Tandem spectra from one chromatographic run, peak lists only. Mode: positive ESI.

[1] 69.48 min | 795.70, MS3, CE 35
761.948/100; 760.310/88; 783.882/85; 785.467/75; 775.553/73; 782.369/69; 764.825/59; 756.133/50; 747.956/43; 296.539/37; 781.741/33; 644.865/32; 771.318/27; 759.338/22; 705.597/21; 722.632/16; 599.846/16; 473.574/16; 693.688/13; 779.140/13; 502.266/12; 595.266/7

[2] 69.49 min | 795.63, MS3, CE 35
781.188/100; 776.300/39; 781.838/35; 735.291/30; 764.422/23; 761.897/20; 532.464/14; 370.637/8; 493.531/3

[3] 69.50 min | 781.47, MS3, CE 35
768.793/100; 761.597/94; 770.796/78; 743.768/46; 722.063/31; 701.827/27; 719.140/18; 693.373/17; 766.525/14; 633.488/12; 736.130/12; 670.473/11; 755.593/10; 597.915/10; 606.305/10; 759.806/8; 540.452/5

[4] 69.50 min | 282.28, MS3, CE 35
264.298/100; 252.197/73; 265.144/33; 238.349/9; 135.069/8; 96.999/7; 121.166/6; 94.840/6; 236.414/5; 212.449/4; 106.988/4; 109.060/4; 207.157/3; 100.049/3

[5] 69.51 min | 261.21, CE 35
243.087/100; 224.999/91; 233.113/14; 120.131/4; 217.164/3

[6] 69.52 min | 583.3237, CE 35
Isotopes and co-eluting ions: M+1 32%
565.358/100; 564.033/4; 297.089/4

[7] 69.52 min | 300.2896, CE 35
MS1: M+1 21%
282.328/100

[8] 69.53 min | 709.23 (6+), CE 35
1977.660/100; 1954.156/46; 798.426/45; 780.990/42; 1001.412/40; 1894.197/39; 1929.738/35; 977.029/32; 764.590/31; 976.391/31; 801.579/30; 1971.293/28; 795.659/28; 692.309/26; 1989.325/24; 677.088/21; 802.338/19; 786.923/17; 796.444/16; 674.674/16; 1920.557/16; 683.081/16

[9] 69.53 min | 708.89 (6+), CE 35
1975.622/100; 1989.956/96; 1925.611/81; 795.665/73; 1988.159/38; 1997.589/35; 1999.353/34; 798.358/32; 764.451/30; 781.408/30; 976.451/28; 801.869/26; 692.168/24; 1957.465/23; 1977.352/20; 951.791/19; 744.404/19; 1970.867/18; 761.674/16; 1992.766/14; 698.565/14; 1980.411/14

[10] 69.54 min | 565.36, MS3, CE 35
341.399/100; 547.551/6

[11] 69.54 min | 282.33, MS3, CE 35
264.297/100; 252.320/58; 265.273/24; 95.091/8; 135.046/7; 210.630/4; 247.241/4; 211.265/3

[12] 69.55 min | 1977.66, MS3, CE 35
1904.304/100; 1951.695/26; 1930.920/21; 1928.206/20; 1958.848/18; 1965.347/15; 1885.806/14; 1957.680/11; 1848.299/10; 1910.113/9; 1954.152/9; 1956.636/8; 1971.173/8; 1932.384/8; 1925.377/7; 1972.446/7; 1947.887/6; 1904.937/6; 1892.093/6; 1912.122/6; 1935.828/5; 1961.277/5

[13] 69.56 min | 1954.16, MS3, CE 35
1942.115/100; 1934.239/73; 1924.863/60; 1938.956/51; 1915.234/51; 1911.132/47; 1905.782/45; 1868.710/40; 1951.899/36; 1730.634/35; 1913.933/34; 1907.360/34; 1900.516/33; 1927.088/32; 1942.742/32; 1930.055/29; 1883.140/22; 1894.403/21; 1899.355/20; 1281.071/19; 1808.809/19; 1913.292/17

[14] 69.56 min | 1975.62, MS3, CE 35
1909.670/100; 1967.842/51; 1943.404/28; 1900.834/26; 1969.471/22; 1961.772/18; 1879.278/18; 1939.664/16; 1920.739/12; 1972.615/12; 1967.196/9; 1956.534/9; 1940.550/8; 1850.434/8; 1951.919/6; 1896.043/6; 1902.184/5; 1950.379/5; 1962.861/5; 1871.213/5; 1929.938/5; 1852.022/5

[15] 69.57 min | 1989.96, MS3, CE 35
1979.660/100; 1854.326/80; 1988.075/73; 1952.267/52; 1980.568/49; 1920.918/45; 1984.798/32; 1950.960/31; 1877.504/25; 1922.873/23; 1957.699/19; 1974.478/16; 1954.137/16; 1940.140/15; 1956.442/13; 1958.791/12; 1973.076/11; 1975.177/11; 1910.329/11; 1948.748/10; 1867.478/10; 1965.474/8

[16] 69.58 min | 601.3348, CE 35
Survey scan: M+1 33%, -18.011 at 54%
583.461/100; 464.084/78; 506.447/75; 556.858/54; 590.891/50; 582.703/40; 404.131/39; 300.101/38; 431.409/38; 244.249/34; 473.796/32; 565.411/30; 476.692/30; 523.410/29; 571.945/28; 435.878/27; 543.633/26; 466.294/26; 403.034/24; 541.421/23; 424.788/20; 562.795/18

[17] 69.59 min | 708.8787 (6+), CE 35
1960.936/100; 1985.272/64; 795.664/50; 1991.475/45; 976.659/43; 1890.955/39; 1898.467/34; 1925.791/33; 1978.999/29; 1980.312/27; 781.017/27; 1986.153/26; 801.739/25; 784.834/25; 686.977/23; 1956.688/21; 1982.803/20; 798.343/19; 828.323/19; 1975.409/19; 764.385/18; 1959.688/18

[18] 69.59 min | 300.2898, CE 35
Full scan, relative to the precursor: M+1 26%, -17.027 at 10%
282.294/100

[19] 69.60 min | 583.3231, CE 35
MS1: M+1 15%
565.392/100; 341.388/48; 564.755/12; 571.952/3

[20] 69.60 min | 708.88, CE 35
692.623/100; 686.494/85; 698.650/66; 697.308/56; 691.931/55; 688.684/53; 662.773/49; 654.058/49; 699.916/44; 673.828/40; 689.786/38; 665.791/32; 685.397/31; 590.916/28; 639.535/27; 681.619/27; 683.558/27; 676.974/27; 670.134/27; 588.456/26; 632.797/24; 585.421/23

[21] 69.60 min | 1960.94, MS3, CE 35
1932.779/100; 1940.349/58; 1901.959/33; 1934.060/28; 1937.372/21; 1958.917/13; 1843.689/12; 1925.681/12; 1954.045/12; 1952.299/12; 1866.202/11; 1860.177/11; 1926.477/9; 1915.734/7; 1891.196/6; 1955.780/6; 1956.615/5; 1892.887/5; 1873.421/4; 1880.780/4; 1855.967/4; 1913.882/4

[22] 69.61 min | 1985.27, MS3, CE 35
1979.422/100; 1933.577/76; 1969.729/73; 1900.619/67; 1903.003/66; 1963.161/66; 1936.416/41; 1973.975/41; 1977.911/38; 1945.197/33; 1910.808/28; 1976.806/25; 1951.844/22; 1953.143/20; 1922.571/19; 1972.131/18; 1879.656/18; 1961.143/18; 1857.139/17; 1906.539/16; 1934.726/14; 1942.448/13

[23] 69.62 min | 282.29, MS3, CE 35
264.344/100; 252.336/57; 265.215/24; 107.050/9; 97.103/6; 135.170/6; 247.247/6; 149.048/5; 212.206/5; 224.447/5; 211.237/5; 99.965/4; 210.595/3

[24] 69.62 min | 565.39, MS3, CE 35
341.392/100; 553.418/3; 421.240/3

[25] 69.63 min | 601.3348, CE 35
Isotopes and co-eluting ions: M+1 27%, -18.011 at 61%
585.179/100; 395.078/80; 518.479/69; 436.431/55; 491.372/52; 310.013/51; 433.312/50; 583.292/44; 271.225/42; 466.198/41; 585.800/33; 550.292/27; 555.492/27; 578.315/26; 571.407/26; 449.544/24; 415.444/24; 565.385/21; 341.421/21; 301.117/20; 455.416/19; 524.430/17

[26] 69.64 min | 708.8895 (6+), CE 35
1993.182/100; 1988.301/99; 976.675/53; 795.602/44; 798.236/42; 801.761/38; 1937.361/37; 1998.887/35; 780.983/34; 781.606/33; 776.169/21; 1999.979/20; 796.567/19; 691.523/18; 692.423/17; 1838.209/16; 794.973/16; 1001.439/16; 915.695/15; 809.146/15; 764.162/15; 681.882/15

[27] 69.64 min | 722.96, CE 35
706.411/100; 713.087/91; 704.080/90; 691.351/89; 710.275/89; 711.380/86; 707.193/83; 708.349/81; 692.519/60; 681.947/48; 684.100/46; 693.950/43; 702.384/40; 686.425/39; 687.347/39; 676.051/38; 689.077/37; 695.750/33; 684.910/32; 709.111/27; 712.264/26; 682.691/25

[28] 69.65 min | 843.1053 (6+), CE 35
942.474/100; 974.749/100; 962.437/61; 957.114/60; 937.066/56; 1999.807/53; 1988.130/49; 1920.520/46; 1992.533/45; 824.384/45; 1945.811/44; 1989.697/43; 832.950/42; 963.358/41; 943.209/37; 1978.684/36; 812.464/35; 1994.584/31; 1915.589/30; 1971.697/29; 949.851/29; 1919.526/28

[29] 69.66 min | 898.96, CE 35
810.568/100; 872.218/97; 874.831/48; 870.285/46; 831.300/39; 879.165/38; 882.346/35; 869.337/32; 835.744/27; 886.789/27; 845.841/26; 405.808/24; 862.424/23; 795.754/22; 855.637/21; 720.142/20; 826.220/18; 752.376/18; 811.499/18; 769.059/18; 793.618/17; 823.759/17

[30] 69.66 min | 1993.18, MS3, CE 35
1985.521/100; 1977.408/67; 1966.822/56; 1945.365/46; 1967.593/43; 1924.212/41; 1978.560/40; 1986.868/39; 1942.412/30; 1964.306/27; 1983.021/23; 1887.394/19; 1947.897/16; 1927.230/15; 1950.718/14; 1951.712/14; 1973.047/14; 1969.935/13; 1981.302/12; 1961.671/12; 1946.470/12; 1944.211/11

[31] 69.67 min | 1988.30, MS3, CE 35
1979.579/100; 1950.100/61; 1931.346/48; 1974.481/42; 1970.282/34; 1894.858/9; 1976.121/9; 1932.387/8; 1977.955/7; 1980.713/7; 1958.308/7; 1962.662/5; 1903.408/5; 1905.299/4; 1959.475/4; 1923.913/4; 1919.925/4; 1888.168/4; 1950.710/3; 1886.870/3

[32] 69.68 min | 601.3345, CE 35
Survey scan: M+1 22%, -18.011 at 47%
518.584/100; 395.066/58; 583.143/52; 467.270/31; 584.514/27; 466.257/26; 296.068/25; 555.376/20; 570.047/15; 293.155/14; 485.453/13; 587.820/13; 509.136/12; 389.258/11; 521.438/11; 537.092/10; 338.101/10; 564.792/10; 372.244/9; 320.966/8; 539.313/7; 300.245/7

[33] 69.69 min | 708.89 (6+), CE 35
795.798/100; 976.290/57; 1993.981/50; 1996.090/49; 1975.068/48; 1899.803/45; 1994.838/44; 1986.363/38; 761.612/38; 801.712/36; 781.403/32; 747.458/30; 753.500/30; 1001.531/29; 798.494/27; 976.947/27; 1970.268/26; 686.341/26; 800.816/26; 676.924/24; 951.670/21; 1907.958/20

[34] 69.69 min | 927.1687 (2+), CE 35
880.577/100; 908.694/87; 1027.243/85; 981.390/62; 964.860/41; 963.923/37; 819.254/34; 818.551/33; 1173.150/28; 1101.454/27; 1076.226/25; 810.552/21; 1000.939/21; 1118.907/21; 1020.512/20; 995.754/19; 1008.974/19; 882.741/19; 1113.166/18; 909.404/18; 807.985/18; 1025.454/18

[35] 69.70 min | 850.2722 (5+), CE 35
1001.622/100; 976.656/67; 1997.818/38; 952.082/26; 882.323/15; 1962.199/11; 996.580/11; 1974.072/11; 1942.519/11; 838.325/10; 941.390/10; 997.350/9; 1996.021/8; 1000.785/8; 1982.822/8; 829.673/7; 828.170/7; 1301.647/7; 1872.594/7; 784.682/7; 969.748/6; 1172.714/6

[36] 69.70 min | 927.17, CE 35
909.165/100; 902.962/91; 880.236/79; 818.974/70; 814.615/59; 888.428/53; 798.467/48; 878.505/41; 792.012/38; 894.029/36; 901.759/34; 882.331/32; 811.478/31; 915.432/28; 889.403/28; 906.243/24; 777.880/24; 272.074/23; 686.570/22; 867.609/21; 790.383/18; 856.806/17

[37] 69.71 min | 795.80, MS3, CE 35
782.089/100; 721.221/78; 757.171/65; 725.928/58; 784.867/29; 783.799/25; 787.413/23; 686.702/21; 756.059/17; 262.050/13; 781.381/11; 258.404/5

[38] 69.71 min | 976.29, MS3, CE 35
882.949/100; 876.688/89; 919.585/77; 944.952/67; 931.358/50; 951.821/49; 930.636/49; 769.475/32; 950.501/29; 963.016/29; 680.662/22; 791.606/19; 932.063/17; 941.041/16; 792.812/16; 554.441/15; 571.213/15; 365.890/12; 575.400/8; 809.504/7; 379.667/6; 939.465/6

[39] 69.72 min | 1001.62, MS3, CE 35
831.059/100; 919.784/73; 881.726/45; 761.716/31; 681.535/29; 904.885/27; 374.166/20; 338.329/17

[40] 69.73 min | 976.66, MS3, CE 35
933.315/100; 907.756/87; 957.767/68; 906.314/62; 943.341/46; 944.909/44; 772.688/42; 919.973/37; 958.696/31; 911.260/20; 947.802/18; 472.109/16; 483.960/13; 730.858/9; 589.275/9; 570.189/8; 778.604/8

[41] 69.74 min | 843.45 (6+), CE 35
1995.472/100; 962.825/62; 1979.919/58; 1986.681/38; 1966.390/35; 832.863/26; 942.939/24; 936.798/22; 974.572/21; 1948.215/21; 829.926/20; 913.190/18; 1178.059/18; 812.597/17; 1886.660/16; 1993.329/16; 776.070/14; 831.812/14; 1994.726/14; 1998.996/13; 1958.323/13; 803.844/13

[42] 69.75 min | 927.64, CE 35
880.296/100; 880.979/68; 818.776/66; 908.415/47; 909.351/40; 914.643/35; 903.283/33; 882.613/27; 902.319/24; 807.459/24; 913.431/21; 899.055/20; 810.710/19; 883.438/19; 790.879/16; 811.676/16; 893.584/16; 892.441/15; 846.790/13; 894.547/12; 792.446/12; 819.693/11

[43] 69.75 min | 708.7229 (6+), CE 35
795.712/100; 781.306/96; 801.554/78; 976.653/74; 1958.301/66; 1001.394/63; 764.161/50; 692.428/47; 761.720/45; 797.872/41; 802.248/38; 1985.453/35; 1998.351/34; 951.913/33; 747.327/30; 782.055/30; 777.976/29; 798.832/28; 789.581/25; 674.832/24; 682.335/23; 676.794/22

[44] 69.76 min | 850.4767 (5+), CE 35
1976.394/100; 1001.481/83; 976.601/73; 1987.748/40; 1946.123/29; 952.669/26; 1950.276/26; 1941.823/25; 882.672/20; 1926.431/19; 1952.563/18; 1966.260/17; 1898.744/15; 824.592/14; 951.756/13; 1931.225/13; 965.267/12; 947.996/12; 1147.002/12; 1988.420/12; 1005.545/12; 1916.563/11

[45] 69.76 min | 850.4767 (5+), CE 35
1943.181/100; 1001.381/98; 976.724/87; 1975.835/75; 951.758/65; 1994.632/47; 941.283/46; 1981.779/41; 1967.942/41; 997.356/36; 1996.274/35; 920.102/33; 1002.134/33; 1998.311/32; 1940.507/31; 1993.340/30; 1974.981/30; 1845.662/26; 1983.317/25; 1995.448/24; 1963.580/23; 990.376/23

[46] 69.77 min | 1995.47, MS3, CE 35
1989.859/100; 1964.818/63; 1990.864/43; 1934.154/42; 1985.319/41; 1872.543/40; 1898.561/36; 1968.543/31; 1952.719/29; 1924.511/27; 1970.794/25; 1925.195/21; 1839.464/20; 1834.836/17; 1987.720/17; 1943.010/17; 1929.302/15; 1786.629/15; 1866.333/14; 1992.460/13; 1975.897/13; 1950.274/12

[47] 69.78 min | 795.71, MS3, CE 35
773.443/100; 771.447/75; 784.567/48; 758.298/46; 781.572/39; 739.135/38; 662.523/30; 776.985/23; 704.470/17; 409.238/16; 759.298/12; 754.323/12; 507.737/11

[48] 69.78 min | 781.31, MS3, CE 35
770.617/100; 747.337/67; 703.467/54; 732.826/48; 726.763/25; 727.545/20; 708.964/15; 729.306/11; 570.569/10; 744.726/10; 554.170/8; 357.711/7; 688.362/6; 672.484/4; 753.308/4; 740.237/4; 706.544/3

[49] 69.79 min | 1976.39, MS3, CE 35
1935.127/100; 1968.976/59; 1954.753/38; 1962.271/31; 1887.534/29; 1959.671/28; 1829.285/25; 1933.190/24; 1909.235/23; 1891.260/18; 1865.154/17; 1916.184/16; 1961.229/15; 1957.987/15; 1965.278/15; 1971.526/15; 1939.205/15; 1972.823/14; 1950.704/14; 1864.108/14; 1904.509/13; 1901.681/13

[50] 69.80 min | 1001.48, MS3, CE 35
951.893/100; 977.074/82; 819.846/80; 876.186/54; 965.059/44; 957.970/37; 754.023/36; 940.248/33; 952.871/30; 493.050/29; 925.593/25; 631.704/25; 946.098/24; 882.171/22; 972.530/22; 836.966/22; 451.688/21; 784.412/21; 919.499/19; 554.454/15; 980.285/14; 869.615/13

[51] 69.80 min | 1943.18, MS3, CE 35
1907.212/100; 1909.318/73; 1941.296/62; 1918.733/44; 1916.932/32; 1824.695/16; 1916.097/14; 1935.487/13; 1899.055/12; 1835.443/11; 1936.662/11; 1911.998/10; 1891.051/10; 1923.222/10; 1872.281/9; 1799.919/9; 1904.565/7; 1790.189/6; 1927.428/6; 1816.548/6; 1888.623/6; 1886.002/6

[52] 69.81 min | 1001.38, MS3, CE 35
932.514/100; 969.721/62; 623.798/50; 972.423/40; 956.632/35; 837.969/32; 665.472/31; 966.202/29; 702.970/23; 634.230/22; 961.751/20; 977.471/19; 669.333/12; 293.515/10; 628.402/10; 809.316/9; 976.390/7; 562.367/7; 520.536/5

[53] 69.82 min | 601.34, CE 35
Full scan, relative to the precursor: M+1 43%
466.206/100; 518.182/74; 395.158/73; 570.186/30; 296.146/28; 518.834/24; 583.365/14; 467.654/14; 450.885/9; 471.292/9; 453.268/8; 297.272/8; 466.968/6; 481.366/6; 537.153/6; 432.508/5; 504.824/5; 582.567/5; 445.909/5; 458.386/5; 492.445/5; 491.296/5

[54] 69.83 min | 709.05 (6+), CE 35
976.596/100; 801.586/77; 781.403/71; 795.340/65; 796.094/50; 1911.934/43; 798.350/43; 1916.616/40; 764.348/33; 951.817/32; 1001.660/31; 761.549/27; 686.923/25; 688.976/24; 772.286/24; 789.713/21; 692.263/18; 786.717/17; 1928.441/16; 1983.012/16; 1925.168/15; 1950.983/15

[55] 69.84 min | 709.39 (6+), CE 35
795.713/100; 1981.939/80; 781.515/72; 976.430/53; 801.810/51; 801.153/43; 977.091/42; 1978.669/41; 1001.230/38; 786.903/38; 1989.441/38; 798.602/37; 764.194/35; 776.280/35; 1994.227/32; 686.997/32; 761.429/28; 784.794/27; 1987.543/26; 747.384/26; 772.648/25; 792.599/24

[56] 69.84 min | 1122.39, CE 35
1064.416/100; 1008.673/86; 1092.553/47; 1102.020/47; 1094.725/35; 990.062/31; 742.506/29; 1040.758/28; 1102.856/28; 1073.776/26; 898.778/24; 731.059/23; 1074.411/19; 1105.792/18; 899.728/16; 1003.433/14; 1018.974/14; 890.332/13; 970.875/13; 1035.967/13; 1076.176/12; 1077.661/12

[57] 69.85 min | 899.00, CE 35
882.655/100; 810.578/63; 869.168/62; 858.695/50; 807.767/48; 788.301/34; 881.053/33; 766.934/31; 874.633/29; 848.770/26; 811.650/23; 856.707/22; 846.969/21; 876.240/21; 871.987/21; 864.592/18; 860.353/18; 836.914/17; 872.697/17; 824.568/16; 809.588/16; 801.886/15

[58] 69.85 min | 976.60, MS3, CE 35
720.646/100; 809.500/93; 958.768/63; 919.682/49; 723.003/48; 965.657/41; 901.006/34; 637.294/20; 841.708/12

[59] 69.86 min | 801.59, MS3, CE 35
781.332/100; 789.031/58; 739.937/42; 787.529/31; 792.472/28; 647.633/18; 762.229/15; 754.355/13; 551.484/13; 457.001/8; 782.794/8; 778.247/5; 775.682/3

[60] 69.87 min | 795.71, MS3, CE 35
785.043/100; 729.595/15; 766.107/15; 782.272/14; 761.599/14; 769.655/13; 593.982/11; 776.051/11; 613.941/9; 753.202/8; 776.690/8; 755.497/7; 535.929/7; 778.308/7; 622.676/7; 756.299/6; 736.193/5; 715.421/4; 695.977/4; 748.046/3; 740.506/3

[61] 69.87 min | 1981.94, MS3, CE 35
1972.497/100; 1934.271/88; 1949.479/44; 1969.498/35; 1893.239/24; 1977.867/19; 1862.006/14; 1936.102/13; 1958.060/11; 1970.818/11; 1959.448/11; 1973.287/9; 711.915/8; 1881.494/8; 1947.056/8; 1953.875/7; 1940.605/7; 1943.121/7; 1865.838/7; 1925.341/6; 1900.907/6; 1912.418/5

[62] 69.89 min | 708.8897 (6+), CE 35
795.658/100; 1987.289/80; 801.601/77; 976.544/69; 781.830/58; 761.835/45; 764.144/45; 781.050/42; 692.248/40; 798.366/37; 676.996/31; 1001.141/30; 941.989/26; 828.016/25; 796.342/23; 1952.209/22; 952.144/22; 776.116/22; 686.717/22; 696.987/22; 674.628/21; 698.469/21

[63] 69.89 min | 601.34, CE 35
466.179/100; 518.272/58; 395.043/50; 296.045/43; 491.513/31; 571.549/27; 518.918/26; 467.223/17; 570.327/12; 396.257/11; 583.368/10; 453.168/10; 542.186/9; 268.171/9; 328.243/7; 589.069/5; 437.424/4; 572.266/4; 408.739/4; 591.279/3; 504.343/3; 531.232/3

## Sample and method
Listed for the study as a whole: food metagenome, blank sample
Mass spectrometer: LTQ-FT (Thermo Fisher Scientific)
Sample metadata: organism: food metagenome; food: Cheese (Parmesan)
Data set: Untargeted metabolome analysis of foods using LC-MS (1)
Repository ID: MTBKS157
